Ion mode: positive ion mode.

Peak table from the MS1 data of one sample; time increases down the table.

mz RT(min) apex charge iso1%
408.363 12.84 1.9e1 - -
158.003 12.84 1.5e1 - -
112.520 12.85 2.8e1 - -
143.966 12.87 4.2e1 - -
363.318 12.88 2.4e1 - -
137.967 12.90 1.6e1 - -
340.363 12.90 2.7e1 - -
243.892 12.90 1.8e1 - -
184.992 12.92 4.8e1 - -
143.964 12.92 4.3e1 - -
165.989 12.92 1.8e1 - -
141.985 12.93 4.1e1 - -
101.073 12.93 1.7e1 - -
145.958 12.94 2.2e1 - -
385.298 12.95 2.7e1 - -
271.091 12.95 2.3e1 - -
897.528 12.96 1.6e1 - -
128.958 12.96 1.7e1 - -
471.249 12.96 1.6e1 - -
184.987 12.97 4.2e1 - -
141.000 12.97 3.8e1 - -
722.501 12.97 2.2e1 - -
713.483 12.98 1.5e1 - -
509.295 12.99 3.8e1 - -
243.887 13.00 1.8e1 - -
660.382 13.01 3.0e1 - -
338.284 13.01 2.7e1 - -
622.375 13.01 1.9e1 - -
588.368 13.02 2.7e1 - -
429.331 13.02 2.4e1 - -
385.304 13.04 2.2e1 - -
464.222 13.05 3.9e1 - -
241.890 13.05 2.4e1 - -
929.453 13.05 1.5e1 - -
975.462 13.06 1.5e1 - -
550.433 13.07 5.7e1 - -
595.305 13.07 5.2e1 - -
901.472 13.07 2.7e1 - -
901.991 13.07 2.7e1 2 96
678.482 13.07 2.4e1 - -
